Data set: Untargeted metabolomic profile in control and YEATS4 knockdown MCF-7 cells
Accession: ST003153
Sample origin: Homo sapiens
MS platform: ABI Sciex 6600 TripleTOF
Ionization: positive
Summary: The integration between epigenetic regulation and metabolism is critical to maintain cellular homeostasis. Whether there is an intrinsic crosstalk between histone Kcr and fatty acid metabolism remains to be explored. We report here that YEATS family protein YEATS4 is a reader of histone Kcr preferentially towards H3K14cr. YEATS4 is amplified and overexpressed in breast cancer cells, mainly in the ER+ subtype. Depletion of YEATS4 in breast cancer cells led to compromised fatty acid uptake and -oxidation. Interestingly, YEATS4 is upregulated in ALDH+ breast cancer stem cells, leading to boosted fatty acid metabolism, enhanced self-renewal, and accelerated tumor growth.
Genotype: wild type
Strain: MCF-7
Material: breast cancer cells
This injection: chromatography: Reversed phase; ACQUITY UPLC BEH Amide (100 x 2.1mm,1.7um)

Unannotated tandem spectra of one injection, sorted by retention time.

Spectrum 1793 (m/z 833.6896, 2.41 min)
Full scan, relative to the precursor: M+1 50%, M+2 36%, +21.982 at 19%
86.092 = 2
108.966 = 2
124.999 = 2
154.944 = 2
178.222 = 2
184.078 = 100
327.005 = 2
355.083 = 2
356.090 = 2
357.067 = 2
425.105 = 2
463.424 = 2
478.343 = 2
496.352 = 5
521.453 = 2
551.894 = 2
722.565 = 23
833.689 = 62

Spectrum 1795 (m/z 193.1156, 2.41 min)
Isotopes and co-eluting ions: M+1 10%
59.051 = 17
77.035 = 6
80.050 = 17
81.045 = 50
81.963 = 6
91.059 = 6
93.045 = 6
95.065 = 6
107.067 = 23
110.075 = 11
120.066 = 11
122.076 = 100
123.086 = 6
134.073 = 11
148.097 = 11
149.089 = 23
175.112 = 23
191.206 = 11

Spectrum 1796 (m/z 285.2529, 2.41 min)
43.056 = 50
57.070 = 100
61.029 = 50
81.050 = 50
93.046 = 50
97.066 = 50
99.897 = 50
122.073 = 50
130.068 = 100
136.066 = 100
137.072 = 100
169.056 = 50
184.087 = 50
203.086 = 50
209.191 = 50
210.178 = 50
214.111 = 50
241.170 = 50

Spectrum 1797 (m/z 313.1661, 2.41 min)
57.074 = 15
85.012 = 7
91.055 = 22
95.013 = 7
103.060 = 7
120.081 = 100
134.042 = 7
136.067 = 29
139.979 = 7
145.086 = 7
156.832 = 7
163.825 = 7
165.103 = 7
166.085 = 7
171.041 = 7
182.047 = 7
195.097 = 7
251.122 = 7

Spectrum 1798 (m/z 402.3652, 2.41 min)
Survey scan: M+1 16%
60.080 = 12
61.089 = 6
83.084 = 6
85.030 = 100
86.036 = 37
87.034 = 25
91.061 = 6
97.066 = 6
109.076 = 12
110.106 = 6
120.091 = 12
121.105 = 6
202.128 = 6
213.149 = 6
220.178 = 6
237.972 = 6
265.108 = 12
343.287 = 12

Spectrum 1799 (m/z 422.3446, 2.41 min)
57.072 = 20
60.083 = 40
66.001 = 20
67.058 = 20
69.073 = 20
81.072 = 40
83.090 = 20
85.030 = 60
93.066 = 20
95.084 = 20
109.105 = 20
123.122 = 40
135.126 = 20
157.056 = 40
179.116 = 40
370.179 = 40
402.348 = 60
422.345 = 100

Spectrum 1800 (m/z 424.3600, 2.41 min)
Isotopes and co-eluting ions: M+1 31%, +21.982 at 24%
57.072 = 3
60.083 = 15
67.057 = 3
69.072 = 10
81.073 = 4
83.086 = 7
85.030 = 100
95.087 = 4
97.105 = 3
109.105 = 3
144.106 = 4
147.121 = 3
157.054 = 3
161.143 = 3
163.153 = 4
245.237 = 6
365.288 = 4
424.355 = 92

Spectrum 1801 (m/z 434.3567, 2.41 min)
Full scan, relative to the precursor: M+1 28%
60.083 = 8
74.024 = 8
85.029 = 23
86.100 = 16
97.103 = 16
125.007 = 8
157.056 = 8
163.126 = 8
184.082 = 31
233.151 = 8
245.255 = 8
300.287 = 8
318.273 = 8
341.166 = 8
355.854 = 8
358.824 = 8
424.364 = 70
434.361 = 100

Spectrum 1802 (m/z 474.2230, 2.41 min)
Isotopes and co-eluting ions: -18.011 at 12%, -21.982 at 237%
63.910 = 11
85.033 = 11
121.105 = 11
136.066 = 11
144.109 = 11
169.892 = 11
184.078 = 11
195.010 = 22
196.777 = 11
203.120 = 11
285.257 = 11
343.115 = 11
350.956 = 11
354.744 = 11
360.157 = 22
361.139 = 100
434.355 = 22
474.220 = 73

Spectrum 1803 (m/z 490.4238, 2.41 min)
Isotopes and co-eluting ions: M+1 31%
74.040 = 4
86.102 = 9
121.930 = 4
129.039 = 4
151.055 = 4
176.073 = 9
184.091 = 9
212.862 = 4
218.210 = 4
231.288 = 4
285.259 = 9
306.163 = 4
329.924 = 4
334.162 = 4
347.880 = 4
361.126 = 4
474.233 = 9
490.427 = 100

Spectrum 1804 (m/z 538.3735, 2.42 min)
44.938 = 4
73.047 = 7
86.096 = 7
147.075 = 7
148.139 = 4
184.083 = 100
186.091 = 7
209.039 = 7
223.091 = 7
281.062 = 18
282.059 = 11
283.063 = 14
301.072 = 7
343.035 = 7
417.054 = 18
446.375 = 7
490.430 = 11
505.129 = 18

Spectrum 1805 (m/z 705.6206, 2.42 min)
86.100 = 3
184.082 = 100
185.080 = 9
417.056 = 2
538.421 = 4

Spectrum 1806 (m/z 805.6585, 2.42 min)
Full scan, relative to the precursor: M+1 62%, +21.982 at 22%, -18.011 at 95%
151.173 = 2
151.972 = 2
156.874 = 2
184.082 = 100
185.088 = 5
245.889 = 2
314.287 = 2
337.175 = 2
369.074 = 2
430.209 = 5
436.842 = 2
448.727 = 2
529.174 = 2
557.597 = 2
564.682 = 5
570.920 = 2
705.542 = 16
787.645 = 5

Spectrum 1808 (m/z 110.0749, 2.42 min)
40.034 = 43
41.047 = 43
42.031 = 50
54.033 = 43
55.057 = 43
56.053 = 100
60.944 = 43
64.955 = 43
66.030 = 43
67.054 = 43
70.936 = 43
71.994 = 43
81.047 = 100
82.050 = 50
83.063 = 100
93.053 = 50
95.041 = 50
99.025 = 50

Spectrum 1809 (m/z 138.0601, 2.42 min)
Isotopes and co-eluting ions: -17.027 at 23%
42.035 = 75
43.016 = 25
54.038 = 25
55.018 = 25
68.051 = 25
69.034 = 25
78.027 = 25
80.046 = 25
81.886 = 25
82.057 = 25
83.048 = 25
93.055 = 25
94.065 = 25
95.044 = 25
96.045 = 100
108.084 = 25
111.010 = 50
121.036 = 50

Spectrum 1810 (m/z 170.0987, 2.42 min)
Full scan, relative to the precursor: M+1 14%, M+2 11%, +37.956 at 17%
56.051 = 7
81.047 = 7
82.053 = 4
83.062 = 57
93.049 = 24
110.073 = 100
111.056 = 2
116.052 = 2
121.041 = 2
134.063 = 4
143.065 = 3
153.052 = 2

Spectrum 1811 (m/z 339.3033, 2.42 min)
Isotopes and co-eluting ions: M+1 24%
57.035 = 18
67.058 = 36
69.074 = 36
75.064 = 18
79.055 = 18
81.052 = 18
83.062 = 36
91.044 = 18
93.051 = 36
97.099 = 18
98.980 = 18
107.087 = 18
110.073 = 100
120.084 = 36
121.036 = 18
122.058 = 18
124.114 = 18
150.067 = 18

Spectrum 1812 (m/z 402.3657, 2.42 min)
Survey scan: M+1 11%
45.058 = 3
57.071 = 8
58.076 = 3
60.082 = 11
61.085 = 3
69.070 = 3
81.072 = 5
85.029 = 100
86.035 = 30
87.036 = 14
110.109 = 5
145.108 = 5
179.039 = 5
240.241 = 8
241.259 = 5
342.285 = 11
343.284 = 27
402.361 = 43

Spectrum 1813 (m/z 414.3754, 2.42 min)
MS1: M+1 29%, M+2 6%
60.082 = 12
83.089 = 3
85.032 = 100
123.117 = 4
144.107 = 3
253.269 = 3
355.295 = 18
402.367 = 4
414.374 = 73

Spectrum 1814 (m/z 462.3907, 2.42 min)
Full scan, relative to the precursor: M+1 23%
57.969 = 4
60.083 = 4
71.071 = 4
73.051 = 7
85.029 = 23
86.099 = 14
125.000 = 7
130.941 = 4
136.067 = 4
147.068 = 4
166.065 = 7
179.153 = 4
184.079 = 100
212.118 = 7
341.038 = 21
355.300 = 11
414.371 = 39
462.390 = 52

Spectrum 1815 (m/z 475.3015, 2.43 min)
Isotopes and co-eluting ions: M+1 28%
62.999 = 20
85.029 = 20
86.103 = 20
98.987 = 40
131.046 = 40
135.123 = 20
137.003 = 60
155.014 = 100
175.112 = 20
184.078 = 40
193.029 = 20
211.043 = 40
219.915 = 20
266.088 = 20
306.232 = 20
339.317 = 40
341.035 = 40
462.396 = 100

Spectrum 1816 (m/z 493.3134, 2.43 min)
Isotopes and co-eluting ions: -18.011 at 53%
55.055 = 4
57.032 = 4
81.068 = 8
83.082 = 4
95.091 = 4
97.110 = 8
98.987 = 8
107.859 = 4
109.105 = 8
111.088 = 4
121.108 = 8
135.115 = 4
155.014 = 26
247.251 = 8
265.275 = 8
303.065 = 8
339.299 = 100
475.304 = 12

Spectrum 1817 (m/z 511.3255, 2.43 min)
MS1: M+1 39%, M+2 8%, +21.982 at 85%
85.032 = 4
109.104 = 6
155.021 = 8
184.078 = 6
229.060 = 4
247.081 = 4
247.257 = 4
265.261 = 6
323.370 = 4
339.301 = 100
475.307 = 4
476.306 = 4

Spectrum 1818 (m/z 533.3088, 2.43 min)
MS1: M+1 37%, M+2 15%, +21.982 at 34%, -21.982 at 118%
55.018 = 4
81.071 = 4
85.028 = 4
97.915 = 8
112.135 = 4
122.076 = 8
123.070 = 4
124.087 = 4
133.090 = 4
143.023 = 12
144.019 = 4
176.995 = 8
195.006 = 20
339.301 = 42
441.271 = 8
511.468 = 8
515.283 = 8
533.303 = 100

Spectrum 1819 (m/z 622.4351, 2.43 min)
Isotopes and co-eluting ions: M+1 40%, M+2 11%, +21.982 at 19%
45.018 = 4
78.104 = 4
96.939 = 4
101.034 = 4
184.076 = 100
217.152 = 4
269.201 = 4
272.922 = 4
288.685 = 4
305.244 = 4
324.767 = 4
333.178 = 4
351.048 = 4
362.831 = 4
383.340 = 4
427.717 = 4
533.316 = 15
622.432 = 85

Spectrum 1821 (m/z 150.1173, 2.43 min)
44.053 = 40
45.035 = 60
53.038 = 40
56.051 = 40
61.014 = 40
65.041 = 60
66.046 = 40
67.058 = 80
68.048 = 40
70.068 = 100
77.040 = 60
80.050 = 40
88.081 = 60
93.061 = 40
94.068 = 100
109.010 = 40
122.073 = 40
132.108 = 40

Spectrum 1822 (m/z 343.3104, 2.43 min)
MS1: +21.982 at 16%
57.072 = 4
70.067 = 6
95.088 = 4
123.127 = 4
169.099 = 4
183.177 = 4
240.238 = 100

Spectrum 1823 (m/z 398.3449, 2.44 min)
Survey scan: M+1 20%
60.082 = 14
85.032 = 100
109.104 = 2
144.107 = 4
237.229 = 4
240.247 = 2
339.268 = 5
398.340 = 39

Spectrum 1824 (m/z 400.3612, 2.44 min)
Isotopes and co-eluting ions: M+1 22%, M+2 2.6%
60.082 = 10
85.030 = 100
144.105 = 2
239.244 = 3
341.279 = 7
400.359 = 46

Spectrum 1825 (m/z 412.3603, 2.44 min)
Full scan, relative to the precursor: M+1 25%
60.082 = 15
85.030 = 100
135.116 = 2
144.109 = 4
149.137 = 3
157.056 = 2
233.235 = 3
239.244 = 4
251.249 = 3
283.202 = 2
341.285 = 8
353.284 = 4
400.359 = 66

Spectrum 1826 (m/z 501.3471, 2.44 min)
55.915 = 3
85.032 = 21
93.073 = 3
96.919 = 3
110.138 = 3
122.073 = 100
126.038 = 3
127.149 = 3
144.823 = 3
145.062 = 3
173.996 = 3
237.073 = 3
339.281 = 3
353.284 = 7
369.706 = 3
370.092 = 3
380.284 = 17
412.357 = 30

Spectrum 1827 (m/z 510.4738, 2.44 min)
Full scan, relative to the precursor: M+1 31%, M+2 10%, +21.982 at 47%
60.081 = 14
70.027 = 7
70.900 = 7
85.029 = 36
86.096 = 14
104.107 = 7
114.875 = 7
117.073 = 7
122.068 = 14
125.002 = 7
144.102 = 7
152.036 = 7
184.079 = 57
338.290 = 14
339.307 = 14
380.281 = 14
451.380 = 14
510.474 = 100

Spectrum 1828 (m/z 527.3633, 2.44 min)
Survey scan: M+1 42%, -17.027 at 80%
122.075 = 100
136.061 = 12
167.086 = 12
184.097 = 12
204.842 = 12
206.933 = 12
215.002 = 12
269.238 = 12
317.303 = 12
335.852 = 12
338.298 = 24
339.314 = 12
355.295 = 12
361.187 = 12
406.295 = 36
493.253 = 24
510.480 = 48
527.358 = 24

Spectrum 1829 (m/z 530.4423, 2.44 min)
79.061 = 3
81.047 = 9
82.048 = 3
85.029 = 9
88.085 = 3
89.910 = 3
91.056 = 3
105.070 = 3
110.918 = 6
116.988 = 3
119.087 = 3
122.072 = 100
123.077 = 31
408.314 = 12
409.317 = 22
471.305 = 9
527.374 = 6
530.444 = 81

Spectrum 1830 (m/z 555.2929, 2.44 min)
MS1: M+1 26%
50.021 = 20
63.976 = 20
93.073 = 40
120.081 = 20
122.079 = 60
123.080 = 40
133.077 = 20
144.092 = 20
168.150 = 20
184.076 = 20
192.054 = 20
198.979 = 40
408.306 = 40
409.312 = 40
463.245 = 40
530.325 = 40
530.435 = 80
555.289 = 100

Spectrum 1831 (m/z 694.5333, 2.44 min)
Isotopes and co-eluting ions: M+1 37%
136.057 = 10
141.101 = 10
178.028 = 10
184.076 = 100
185.082 = 10
185.832 = 10
228.150 = 10
236.746 = 10
356.061 = 10
463.242 = 10
468.338 = 10
489.431 = 10
496.664 = 10
547.350 = 10
555.309 = 10
596.468 = 10
625.001 = 10
638.360 = 19

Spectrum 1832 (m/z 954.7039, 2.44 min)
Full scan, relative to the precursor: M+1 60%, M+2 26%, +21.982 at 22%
110.025 = 17
169.138 = 17
184.079 = 17
190.094 = 17
206.206 = 17
246.981 = 17
306.035 = 17
313.348 = 17
314.932 = 17
327.050 = 17
342.152 = 17
361.825 = 17
416.124 = 17
440.315 = 17
694.502 = 52
710.511 = 35
823.591 = 52
954.714 = 100

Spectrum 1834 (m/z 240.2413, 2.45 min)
60.933 = 50
73.031 = 100
92.101 = 50
98.982 = 100
100.129 = 50
108.061 = 50
140.000 = 50
156.997 = 43
161.008 = 43
165.935 = 43
166.103 = 43
167.155 = 43
168.063 = 43
176.814 = 43
178.094 = 43
180.131 = 43
190.092 = 50
222.742 = 50

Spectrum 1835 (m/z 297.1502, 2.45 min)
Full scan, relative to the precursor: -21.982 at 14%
80.048 = 25
81.049 = 50
122.081 = 50
123.084 = 50
124.095 = 50
136.080 = 50
140.072 = 25
144.053 = 25
148.044 = 25
160.082 = 25
176.082 = 25
181.113 = 75
186.993 = 25
187.118 = 25
196.142 = 50
238.109 = 100
252.212 = 50
297.151 = 50

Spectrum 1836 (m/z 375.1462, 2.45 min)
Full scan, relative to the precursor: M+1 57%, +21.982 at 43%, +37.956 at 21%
72.082 = 20
73.030 = 20
78.961 = 20
97.034 = 20
115.041 = 60
118.062 = 20
121.086 = 20
136.067 = 40
139.990 = 20
148.971 = 20
175.830 = 20
184.091 = 20
199.040 = 20
201.762 = 20
210.231 = 20
243.100 = 100
285.110 = 40
357.133 = 40

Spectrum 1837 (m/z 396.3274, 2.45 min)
55.018 = 28
81.074 = 28
85.029 = 100
95.086 = 14
101.063 = 28
160.148 = 14
165.115 = 14
181.170 = 14
217.204 = 28
239.151 = 14
261.173 = 12
264.280 = 12
265.866 = 12
292.235 = 14
294.794 = 14
320.287 = 14
375.228 = 14
389.820 = 14

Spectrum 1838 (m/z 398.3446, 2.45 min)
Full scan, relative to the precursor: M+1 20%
60.083 = 13
85.032 = 100
144.104 = 3
237.227 = 3
339.268 = 3
398.340 = 42

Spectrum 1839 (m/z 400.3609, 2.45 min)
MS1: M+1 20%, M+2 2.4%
60.082 = 9
85.030 = 100
144.105 = 2
239.248 = 3
341.279 = 6
400.359 = 46

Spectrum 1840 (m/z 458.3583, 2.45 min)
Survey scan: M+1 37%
57.072 = 2
60.082 = 3
85.032 = 51
86.099 = 2
144.109 = 2
239.246 = 5
341.287 = 8
399.286 = 2
400.362 = 100
458.358 = 4

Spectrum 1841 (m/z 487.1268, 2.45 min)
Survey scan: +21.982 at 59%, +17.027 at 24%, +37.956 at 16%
59.052 = 33
89.069 = 33
99.062 = 33
151.054 = 100
155.035 = 33
200.057 = 67
213.012 = 33
216.757 = 33
258.076 = 33
267.799 = 33
269.093 = 33
311.081 = 33
313.293 = 33
315.284 = 33
339.074 = 100
384.081 = 67
399.277 = 67
458.364 = 67

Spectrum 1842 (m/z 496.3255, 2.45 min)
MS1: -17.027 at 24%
111.062 = 15
136.064 = 29
166.050 = 15
184.079 = 100
196.992 = 15
283.195 = 15
305.077 = 15
339.004 = 13
339.320 = 15
345.015 = 13
352.392 = 13
364.096 = 15
431.714 = 15
437.236 = 15
448.807 = 15
452.402 = 15
479.415 = 15
487.217 = 15

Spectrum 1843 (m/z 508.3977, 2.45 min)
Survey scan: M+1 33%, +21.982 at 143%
60.082 = 3
85.029 = 5
86.099 = 3
104.112 = 22
111.115 = 5
125.010 = 3
136.066 = 8
166.067 = 3
181.036 = 5
184.083 = 5
185.072 = 3
213.003 = 3
240.121 = 3
244.063 = 3
309.054 = 3
314.307 = 3
336.256 = 3
508.403 = 100

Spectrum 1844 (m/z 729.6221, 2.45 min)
86.102 = 6
113.036 = 6
124.939 = 6
139.972 = 6
184.078 = 100
185.082 = 6
281.292 = 6
304.361 = 6
327.884 = 6
335.772 = 6
343.180 = 6
373.374 = 6
413.462 = 6
508.403 = 23
509.062 = 6
516.487 = 6
546.476 = 6
670.546 = 11

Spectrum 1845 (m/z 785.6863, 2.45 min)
86.098 = 11
89.063 = 5
113.022 = 5
149.122 = 5
176.976 = 5
184.081 = 100
185.074 = 11
192.861 = 11
204.042 = 5
249.956 = 5
263.064 = 5
273.047 = 5
288.126 = 5
315.316 = 5
324.149 = 5
369.033 = 5
727.598 = 16
729.623 = 11

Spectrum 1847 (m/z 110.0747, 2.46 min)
40.914 = 43
42.037 = 43
45.037 = 50
45.976 = 43
54.035 = 43
56.053 = 100
56.890 = 43
60.081 = 43
60.944 = 43
66.030 = 50
67.046 = 50
75.071 = 43
76.967 = 43
79.916 = 43
81.048 = 50
83.060 = 100
93.049 = 50
95.004 = 50

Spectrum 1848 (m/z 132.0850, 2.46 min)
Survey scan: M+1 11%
41.039 = 25
43.053 = 50
44.051 = 100
56.050 = 50
57.052 = 25
62.934 = 25
65.037 = 25
68.058 = 25
69.072 = 50
77.041 = 75
83.039 = 25
86.102 = 50
90.045 = 25
104.051 = 50
115.056 = 50
117.064 = 50
130.066 = 50
132.082 = 50

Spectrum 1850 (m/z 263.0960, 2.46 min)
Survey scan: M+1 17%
57.988 = 2
58.995 = 5
67.056 = 2
86.006 = 66
86.996 = 2
100.025 = 18
117.062 = 5
118.066 = 13
130.066 = 16
132.013 = 100
144.082 = 11
158.089 = 14
159.095 = 5
167.077 = 4
173.033 = 7
174.044 = 59
176.056 = 10
263.094 = 4

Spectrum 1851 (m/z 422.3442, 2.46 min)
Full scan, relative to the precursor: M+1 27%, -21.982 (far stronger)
60.083 = 20
67.055 = 20
81.072 = 31
81.888 = 10
85.030 = 67
86.009 = 41
95.089 = 20
100.029 = 10
109.105 = 10
125.003 = 20
132.013 = 31
144.109 = 20
147.124 = 20
174.044 = 41
176.059 = 31
179.114 = 20
377.281 = 20
422.342 = 100

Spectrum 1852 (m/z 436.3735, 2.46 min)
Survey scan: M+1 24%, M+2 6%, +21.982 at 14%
44.052 = 1
60.083 = 7
69.090 = 3
71.073 = 3
85.106 = 1
86.099 = 23
98.989 = 1
104.061 = 1
107.940 = 1
113.021 = 1
125.003 = 24
127.008 = 3
136.066 = 3
184.079 = 21
303.131 = 3
381.743 = 3
422.339 = 5
436.375 = 100

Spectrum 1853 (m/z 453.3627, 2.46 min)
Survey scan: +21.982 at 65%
97.088 = 6
100.118 = 6
106.141 = 6
114.095 = 6
125.002 = 6
136.070 = 13
137.066 = 6
151.964 = 6
184.083 = 6
209.175 = 13
210.119 = 6
218.129 = 6
220.767 = 6
229.153 = 6
280.715 = 6
322.267 = 25
435.357 = 34
436.369 = 100

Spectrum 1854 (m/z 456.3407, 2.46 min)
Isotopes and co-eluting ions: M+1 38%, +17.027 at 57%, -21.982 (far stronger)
67.013 = 7
85.030 = 36
86.099 = 33
107.849 = 7
146.984 = 20
169.912 = 7
173.994 = 7
175.182 = 7
191.229 = 7
208.846 = 7
251.982 = 7
260.842 = 7
287.986 = 7
288.764 = 7
296.694 = 7
322.264 = 13
397.264 = 100
453.356 = 26

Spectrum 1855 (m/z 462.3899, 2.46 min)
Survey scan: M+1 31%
43.058 = 2
60.084 = 7
73.051 = 2
83.072 = 2
84.081 = 2
86.096 = 9
98.982 = 2
125.005 = 15
136.070 = 7
147.073 = 5
150.028 = 2
159.196 = 2
184.079 = 41
341.035 = 11
365.975 = 5
397.261 = 5
456.425 = 5
462.393 = 100

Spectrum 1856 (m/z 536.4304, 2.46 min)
60.082 = 4
60.937 = 4
73.046 = 7
104.112 = 11
147.070 = 25
184.079 = 18
221.097 = 14
223.069 = 7
265.030 = 7
281.057 = 74
299.075 = 11
307.059 = 7
326.969 = 7
341.025 = 18
415.049 = 42
462.390 = 14
503.131 = 18
536.427 = 100

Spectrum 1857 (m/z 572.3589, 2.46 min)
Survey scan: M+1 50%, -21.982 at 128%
70.941 = 10
86.099 = 31
114.979 = 10
146.129 = 10
147.064 = 21
157.089 = 10
164.812 = 10
184.078 = 100
214.168 = 10
215.175 = 10
258.959 = 10
281.054 = 31
326.966 = 31
414.088 = 21
503.128 = 21
513.269 = 31
536.417 = 65
572.358 = 31

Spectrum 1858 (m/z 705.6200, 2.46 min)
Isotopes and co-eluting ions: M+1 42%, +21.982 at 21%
184.079 = 100
185.084 = 7
705.616 = 15

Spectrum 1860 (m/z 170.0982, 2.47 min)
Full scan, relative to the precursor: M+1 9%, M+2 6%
56.052 = 4
66.035 = 2
81.047 = 4
82.056 = 10
83.063 = 42
93.046 = 34
110.075 = 100
111.059 = 2
153.048 = 4

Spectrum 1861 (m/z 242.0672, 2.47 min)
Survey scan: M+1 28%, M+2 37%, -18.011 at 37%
40.965 = 3
43.016 = 3
56.051 = 3
57.072 = 3
70.067 = 3
81.033 = 3
82.030 = 3
83.062 = 13
90.046 = 3
91.060 = 3
93.051 = 3
95.997 = 3
98.976 = 5
101.950 = 5
110.076 = 13
118.066 = 18
119.081 = 5
154.046 = 100

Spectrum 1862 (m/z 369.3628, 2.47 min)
83.055 = 40
100.077 = 60
118.069 = 20
119.075 = 40
136.067 = 60
154.048 = 40
223.944 = 17
226.902 = 17
228.178 = 17
229.049 = 17
245.896 = 20
284.941 = 20
306.077 = 20
307.172 = 20
310.281 = 100
324.248 = 20
329.975 = 20
369.363 = 40

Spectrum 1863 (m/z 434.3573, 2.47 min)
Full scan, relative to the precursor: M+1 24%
49.964 = 1
59.002 = 1
60.081 = 5
70.044 = 1
71.075 = 1
86.098 = 19
97.102 = 1
98.986 = 1
100.074 = 1
104.108 = 1
111.123 = 1
124.843 = 1
125.004 = 24
136.062 = 1
147.082 = 1
166.070 = 1
184.082 = 23
434.355 = 100

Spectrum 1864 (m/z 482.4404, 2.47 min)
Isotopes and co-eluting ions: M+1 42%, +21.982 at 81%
57.941 = 3
60.083 = 3
68.049 = 3
85.032 = 6
86.100 = 6
89.057 = 3
104.035 = 3
125.004 = 16
133.090 = 3
137.142 = 3
155.016 = 3
170.117 = 3
177.785 = 3
184.074 = 13
218.081 = 6
311.274 = 6
423.380 = 6
434.355 = 100

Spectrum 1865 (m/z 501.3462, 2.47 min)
81.047 = 6
122.075 = 100
126.038 = 4
339.302 = 4
380.281 = 16
482.448 = 4
501.342 = 6

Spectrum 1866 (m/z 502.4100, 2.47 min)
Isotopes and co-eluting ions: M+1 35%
60.083 = 5
67.057 = 5
69.069 = 3
81.073 = 5
85.032 = 31
91.053 = 3
93.075 = 3
95.091 = 7
105.073 = 3
109.105 = 7
119.086 = 5
121.106 = 3
122.078 = 23
123.078 = 9
133.107 = 3
135.128 = 9
144.107 = 5
502.404 = 100

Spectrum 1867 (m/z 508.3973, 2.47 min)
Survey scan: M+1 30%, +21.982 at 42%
49.018 = 2
57.067 = 2
83.091 = 2
85.028 = 2
86.099 = 7
104.110 = 27
112.048 = 2
122.075 = 2
123.081 = 2
124.999 = 3
133.108 = 3
136.071 = 3
175.154 = 3
176.993 = 3
184.078 = 5
240.115 = 7
502.410 = 22
508.397 = 100

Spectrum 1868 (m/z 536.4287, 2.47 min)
73.049 = 9
86.100 = 9
104.111 = 18
125.000 = 9
147.071 = 51
181.030 = 13
184.080 = 13
207.038 = 9
221.091 = 9
265.031 = 9
281.062 = 100
282.062 = 9
299.071 = 9
326.974 = 13
341.041 = 13
415.053 = 37
503.135 = 22
508.391 = 47

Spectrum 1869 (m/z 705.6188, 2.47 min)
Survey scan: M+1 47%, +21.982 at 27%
184.080 = 100
185.080 = 5
186.083 = 3
536.430 = 3
705.617 = 18

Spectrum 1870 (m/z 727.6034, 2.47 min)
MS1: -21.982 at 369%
86.096 = 9
92.038 = 5
93.016 = 5
122.025 = 5
137.135 = 9
184.082 = 85
185.084 = 5
186.087 = 5
192.189 = 5
199.803 = 5
294.982 = 5
298.138 = 9
306.276 = 5
544.523 = 9
668.539 = 28
705.617 = 40
709.422 = 9
727.609 = 100

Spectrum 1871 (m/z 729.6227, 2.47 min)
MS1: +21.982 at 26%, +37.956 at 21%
68.942 = 3
86.096 = 3
103.862 = 3
143.832 = 3
155.883 = 3
184.082 = 100
225.231 = 3
252.177 = 3
259.749 = 3
315.761 = 3
325.071 = 3
339.833 = 6
350.964 = 3
485.429 = 6
585.342 = 6
694.217 = 6
727.594 = 25
729.628 = 25

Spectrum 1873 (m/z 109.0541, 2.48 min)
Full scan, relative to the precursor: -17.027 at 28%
49.964 = 43
52.908 = 43
54.036 = 50
55.083 = 43
55.934 = 43
56.988 = 43
59.073 = 43
60.056 = 43
64.916 = 43
65.042 = 43
66.050 = 43
68.926 = 43
69.881 = 43
71.099 = 43
73.952 = 50
77.094 = 43
78.888 = 43
82.049 = 100

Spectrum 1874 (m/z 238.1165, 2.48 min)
103.055 = 6
107.051 = 3
120.083 = 100
